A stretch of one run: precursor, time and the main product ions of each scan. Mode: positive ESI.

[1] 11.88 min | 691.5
- very strong: 691.5
- strong: 689.5 554.9 520.8 546.8 618.3 534.8 114.9 216.9 227.0 444.9 535.5 491.9 689.1 218.9 602.8 573.9 417.9 420.9 498.9 689.6 623.3 688.4 266.0 424.8 485.9 538.1 490.9

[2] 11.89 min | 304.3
- very strong: 304.3
- strong: 212.2 146.8
- medium: 219.1 239.9 230.0 241.4 304.3 284.1 136.1 302.3 304.2 212.3 304.1 213.8

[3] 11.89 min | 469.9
- very strong: 172.1 466.8 130.0 467.3 470.1 243.8 269.0 468.3
- strong: 267.0 402.9 266.0 378.8 467.2 467.5 226.9 363.1 400.1 198.0 440.2 387.2 128.1 470.3 249.5 116.0
- medium: 364.1 469.6 385.2 469.7

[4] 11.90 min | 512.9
- very strong: 510.3 311.9 227.0 363.7 471.8 510.3 511.3 510.2 108.0 319.8 443.9 379.9 502.9 243.9 510.4 311.1
- strong: 464.4 473.1 135.0 336.8 430.3 217.8 310.0 487.8 306.9 159.0 259.2 413.8

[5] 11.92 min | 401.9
- very strong: 266.0 399.2
- strong: 400.3 130.0 130.0 227.0 399.3 159.0 237.0 339.9 399.3
- medium: 399.3 379.2 318.9 209.1 283.3 215.7 239.1 312.3 199.1 304.2 224.9 359.1 231.9 402.3 400.1 400.3 267.2

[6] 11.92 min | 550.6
- very strong: 550.6
- strong: 548.3 298.4
- medium: 381.1 550.7 548.5 347.2 376.9 535.7 439.2 305.0 287.1 242.9 283.0 546.9 211.0 300.9 166.6 299.3 266.0 437.9 268.9 547.2 373.1 243.9 325.5 483.8 502.9

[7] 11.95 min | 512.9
- very strong: 227.0 510.8 511.3 478.1 357.2
- strong: 482.8 510.3 489.8 142.9 486.5 510.5 379.9 449.8 466.4 207.2 303.1 336.8 318.8 362.9 428.8 471.8 271.0 363.8 513.2 159.0 262.9 218.4 238.0

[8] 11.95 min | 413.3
- very strong: 413.3 413.3 218.9
- strong: 240.9 341.9 206.9 368.9 411.3 244.9 413.2 284.3 389.2 345.1 278.9 300.9 346.0 242.9 280.9 238.0 230.9 375.3 279.2 324.9 316.8 371.2 142.0 305.0 344.1

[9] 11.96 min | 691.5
- very strong: 691.5 430.9
- strong: 691.5 571.8 159.0 281.9 422.9 312.9 266.0 689.5 556.8 674.9 243.9 271.0 362.9 450.8 506.8 513.2 599.8 227.0 267.0 500.8 351.2 661.4 578.9 648.7 198.2 384.4

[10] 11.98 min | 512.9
- very strong: 510.3 379.9 511.3 429.1 450.8 311.9 469.8 512.8
- strong: 159.0 310.9 405.4 244.0 283.5 130.0 361.0 291.2 295.0 319.6 511.4 291.8 360.9 138.9 226.9 240.9 164.0 454.4 513.2 293.2

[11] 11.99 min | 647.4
- very strong: 647.4 227.0
- strong: 638.8 645.5 135.0 240.9 244.9 336.9 137.1 562.8 142.0 584.8 404.8 336.1 467.8 538.9 567.8 144.0 344.8 222.6 536.8 310.9 311.1 330.9 159.0 513.4 374.0 251.0

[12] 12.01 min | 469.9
- very strong: 266.0
- strong: 130.0 466.8 232.9 261.1 467.8 252.0 468.2 274.1 399.0 227.0 467.3 286.0 301.9 279.3 133.0 467.2 470.3 260.1 271.0 274.8 200.9 213.8 159.0 214.1 429.3 305.0 431.4

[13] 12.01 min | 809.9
- very strong: 809.5 762.8
- strong: 227.0 414.5 807.5 266.0 750.2 548.9 736.8 328.8 362.9 744.8 558.8 216.9 334.0 592.3 634.9 656.2 696.7 472.8 555.8 579.8 741.9 651.1 741.9 807.6 271.0 537.9

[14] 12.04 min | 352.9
- very strong: 216.9 308.9
- strong: 227.0 176.0 268.9 353.2 109.9 130.0 271.0 240.9 330.1 197.0 218.9 258.1 353.3 137.9 159.0
- medium: 197.7 130.1
- weak: 197.5 262.5

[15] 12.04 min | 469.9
- very strong: 227.0 266.0 198.0 299.0 468.3 130.0 246.0 294.0
- strong: 303.7 372.9 467.3 184.9 334.9 467.8 259.1 470.3 466.8 255.1 468.2 325.2 262.9 264.9 357.1 106.4 470.3 467.4 300.9 116.2

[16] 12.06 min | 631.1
- very strong: 227.0 362.9 631.1 430.9
- strong: 498.9 159.0 631.1 389.9 301.2 408.3 497.9 629.4 600.4 628.8 291.9 240.9 619.4 599.4 281.9 381.3 418.9 586.3
- medium: 491.8 549.8 191.9 631.5 293.0 566.3

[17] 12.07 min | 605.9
- very strong: 603.4 469.9
- strong: 130.0 535.0 240.9 583.5 443.8 589.3 602.5 227.0 398.9 266.0 430.9 570.2 146.0 267.0 320.3 217.1 265.7 471.0 252.9 322.3 355.1 512.8 343.3 364.9 556.8 402.0

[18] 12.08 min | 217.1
- very strong: 217.1
- strong: 200.9 196.9 116.1
- medium: 215.1 136.8 200.1 177.6 185.1 215.2 158.6 169.1 172.7 181.4 171.1 214.9 183.3 217.5

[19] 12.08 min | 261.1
- very strong: 261.1
- medium: 180.6 204.1 186.3 259.1 207.9 188.1 259.1 257.3 126.3 191.0 112.8 223.1
- weak: 198.6

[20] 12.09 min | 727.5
- very strong: 727.5 685.4 687.4 391.8 591.5 596.9 725.6 727.6
- strong: 560.7 683.8 687.7 725.6 159.0 470.8 624.4 662.0 723.5 419.9 512.9 716.5 727.5 459.8 216.9 610.8 491.8 164.9 521.2 657.3

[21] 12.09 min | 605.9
- very strong: 266.0 603.4 604.4
- strong: 227.0 241.5 469.9 362.9 355.1 587.4 124.5 267.0 159.0 465.8 521.1 401.9 419.0 370.9 602.4 198.0 371.2 405.9 430.9 537.3 575.3 604.0 159.0 450.9 605.9

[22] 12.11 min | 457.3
- very strong: 457.3
- strong: 229.1 388.9 130.0 411.3 455.3 140.3 131.0 197.6 389.9 274.9 408.9 146.0 409.0 256.0 303.2 455.1 250.9 454.3
- medium: 415.3 457.2 117.7 335.1
- weak: 196.4 226.1

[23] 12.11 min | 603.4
- very strong: 401.9 266.0 600.4 159.0 244.0 192.3 503.3 136.1 499.8 271.0 601.4 329.3 430.9 420.8 469.9 603.5 510.9 361.9 198.0 199.0 603.6
- strong: 332.9 501.0 601.5 603.4 334.0 362.9 601.6

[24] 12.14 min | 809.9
- very strong: 227.0 266.0 807.5 469.9 741.9 809.6
- strong: 271.0 730.7 785.4 474.8 146.1 771.0 566.9 385.9 729.8 146.2 693.8 247.2 630.8 719.2 745.4 619.8 765.8 806.8 759.9 763.3 752.2 198.0

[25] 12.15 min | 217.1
- very strong: 217.1
- strong: 160.8 200.9 102.7 146.8 214.2
- medium: 217.0 194.3 215.1 162.1 100.1 215.2 171.0 127.4 216.9 217.3
- weak: 121.5 183.6

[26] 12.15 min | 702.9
- very strong: 227.0 159.0
- strong: 498.9 608.8 430.9 648.8 668.8 566.9 357.1 669.4 163.0 616.8 496.4 250.9 177.6 499.9 670.5 698.5 386.2 697.0
- medium: 198.0 133.0 439.9 498.9 656.7 362.9 543.7 228.0

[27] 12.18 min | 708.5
- very strong: 705.1 706.1 708.5 708.1 495.3
- strong: 705.5 496.3 115.1 663.4 104.0 132.7 708.5 226.9 597.0 657.9 708.6 506.2 706.4 514.9 510.3 271.0 521.9 159.0 352.8 601.2 603.8 223.9 373.2

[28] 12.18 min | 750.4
- very strong: 709.4
- strong: 712.4 711.4 135.0 675.8 703.9
- medium: 458.8 615.0 685.5 270.3 570.9 602.9 681.8 710.4 445.8 514.9 647.0 474.9 482.2 750.5 456.8 660.7 747.6 146.1 330.9 419.3 447.1 460.3

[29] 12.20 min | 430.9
- very strong: 227.0
- medium: 159.0 429.3 228.0 161.7 369.2 368.9 159.3 354.9 311.3 380.7 428.3 325.9 431.2 160.0 217.7 186.9

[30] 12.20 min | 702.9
- very strong: 430.9 227.0 566.9
- strong: 634.9 159.0 294.9 498.9
- medium: 242.9 665.4 678.1 112.7 532.2 653.3 181.1 624.3 657.8 488.8 702.6 531.3 567.9 178.8 362.9 568.8 625.3 227.0 495.5 525.9 594.4

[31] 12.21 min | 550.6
- very strong: 550.6
- medium: 298.3 416.9 227.0 214.2 356.9 439.3 548.4 548.8 466.9 545.7 135.0 550.3 440.8 159.0 310.5 548.3 489.8 518.8 256.0 266.0 448.4 548.5 342.9 413.3 230.9 336.5 469.9

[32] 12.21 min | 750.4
- very strong: 709.4
- strong: 711.4 226.9 685.4 712.4 710.4 686.4 750.6 688.5
- medium: 255.9 294.9 685.2 327.2 711.4 271.0 413.9 199.0 660.3 229.0 297.0 447.9 750.5 274.0 676.2 644.2 731.4 492.8 649.9

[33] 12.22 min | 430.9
- very strong: 227.0
- strong: 429.3 159.0
- medium: 228.0 159.3 179.2 322.9 212.6 362.9 234.1 252.9 312.1 431.3 126.9 237.4 345.8 429.3
- weak: 227.4 428.3 344.1 245.7 218.2 431.2 294.9

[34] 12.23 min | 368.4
- very strong: 368.4
- medium: 330.2 365.2 309.1 228.4 217.7 328.4 283.3 150.5 357.8 303.2 271.1 299.1 149.0 368.2 301.2 349.5 159.0 220.1
- weak: 298.6 333.3 300.3 299.1 117.3

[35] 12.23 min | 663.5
- very strong: 663.5
- strong: 495.3 439.2 661.5 440.2 497.2 454.2 266.0 321.9 294.9 222.9 421.9 391.9
- medium: 384.1 524.8 384.4 512.8 661.4 608.4 335.1 513.2 353.3 644.3 433.1 496.3 527.9 642.7 661.6

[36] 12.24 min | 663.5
- very strong: 227.0 495.3 661.5 663.5 496.3 661.4 439.2 459.9 307.1
- strong: 183.5 365.9 608.4 306.9 436.9 551.3 218.7 661.9 159.0 401.9 473.1 198.0 257.9 313.1 526.8 253.4 660.6 339.9 661.6

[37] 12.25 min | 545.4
- very strong: 545.4 543.1 543.4 468.3 543.1 541.8 272.1 542.1
- strong: 366.9 262.9 511.3 542.3 273.9 294.9 486.0 267.0 281.9 226.9 291.2 364.9 543.5 461.0 545.1 502.8 373.2 277.6 240.9 545.5

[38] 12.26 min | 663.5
- very strong: 663.5 661.4 495.3
- strong: 496.3 606.3 551.3 663.5 365.8 362.9 186.2 531.4 607.4 341.1 439.2 420.2 525.3 323.0 362.9 661.3 274.9 347.6 325.9 617.8 284.0 428.9 663.6 273.1 305.0

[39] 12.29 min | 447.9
- very strong: 446.3 226.9
- strong: 381.3 309.9 339.2 106.9 332.9 340.8 157.2 241.0 243.9 445.3 185.0 242.9 273.2 446.3 334.9 386.9 448.2 108.0 313.9 123.1 344.4 408.1
- medium: 382.2 224.9

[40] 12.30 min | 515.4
- very strong: 515.4
- strong: 176.0 381.8 489.8 176.1 379.9 513.4 137.0 310.0 432.9 482.8
- medium: 146.1 159.0 482.3 512.3 229.1 383.3 450.8 416.0 515.4 258.2 430.9 240.9 363.9 227.0 286.2 453.8 466.9

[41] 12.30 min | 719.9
- very strong: 227.0
- strong: 716.5 430.9 159.0 243.9 286.5 620.8 669.8 687.4 200.8 390.8 363.9 240.9 295.2 618.8 446.9 312.0 330.9 387.1 492.8 615.8 311.0 496.3 663.5 106.9 448.9 486.8 644.7

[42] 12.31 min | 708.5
- very strong: 227.0 266.0 495.3 663.5 664.5 551.3 705.5
- strong: 706.1 588.8 496.3 305.0 708.5 607.4 708.6 686.7 300.9 402.9 398.9 439.9 550.3 625.9 390.9 557.3 271.0 337.0 352.9 228.0 496.3

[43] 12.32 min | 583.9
- very strong: 242.9 330.9 446.9 535.1 447.9 270.0 218.9 311.9 227.0
- strong: 164.9 490.8 581.3 215.1 159.0 160.0 294.9 393.2 217.0 226.5 346.8 514.8 228.0 500.4 582.4 108.0 177.1 376.5 581.4

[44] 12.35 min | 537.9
- very strong: 266.0 322.9 470.6 111.5 201.0 328.1
- strong: 227.0 267.0 300.3 337.8 227.0 230.9 490.8 536.3 274.8 401.1 505.1 210.1 533.3 535.4 269.0 507.1 534.9 504.3 159.0 471.2 243.9 461.3

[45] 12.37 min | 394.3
- very strong: 394.3
- strong: 266.0 394.2 265.1 364.8 240.9 394.4 251.9 394.4 158.7 327.2 227.0 349.9 199.0 251.2 309.1
- medium: 108.8 329.2 333.2
- weak: 378.7 380.8

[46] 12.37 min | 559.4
- very strong: 559.4 557.4 105.8
- strong: 484.2 221.9 216.9 307.0 556.3 222.9 559.1 445.5 556.4 159.0 420.9 266.6 284.9 133.0 216.9 512.9 521.4 337.0 114.5 230.9 375.9 497.8 459.8 514.3 142.1

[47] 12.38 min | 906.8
- very strong: 226.9 159.0 634.9
- strong: 617.5 883.8 437.9 560.8 608.3 269.1 770.8 133.0 728.8 484.8 535.2 596.8 793.2 837.8 430.9 602.8 702.8 906.7 241.1 362.9 801.8 481.2 624.9 643.7 695.4

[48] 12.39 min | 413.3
- very strong: 413.3 413.3 142.9 156.1 334.6
- strong: 228.9 371.2 278.0 413.4 413.3 390.2 295.1 397.8 227.0 345.2 411.3 411.3 185.8 300.9 301.1 192.2 410.3 347.0 278.1 413.6
- medium: 409.5 133.7 372.2

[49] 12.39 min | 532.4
- very strong: 227.0
- strong: 219.0 184.9 532.4 529.4 530.4 444.8 271.1 331.0 532.4 259.9 283.3 399.3 489.8 362.9 339.0 453.8 471.3 488.8
- medium: 395.9 420.8 452.8 488.3 491.4 159.0 219.1 257.9 318.8

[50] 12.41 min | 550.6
- very strong: 550.6
- strong: 381.2 481.3 548.4
- medium: 298.4 550.5 298.3 384.2 362.9 548.3 266.0 423.8 145.0 362.0 349.0 465.2 519.3 244.9 369.9 386.2 452.3 230.9 344.9 412.2 296.3 550.7 351.2 422.8

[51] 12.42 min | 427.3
- very strong: 227.0
- strong: 159.0 427.3 427.3 362.9 294.9 425.3
- medium: 425.4 167.3 425.5 427.3 137.1 360.9 425.1 425.2 350.9 311.3 95.4 212.4 315.2 425.2 300.9 227.2 357.1 180.2 385.2 282.9 226.1

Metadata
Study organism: Montastraea annularis
Acquired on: maXis
Method: maXis
Study: M annularis microbial community isolates
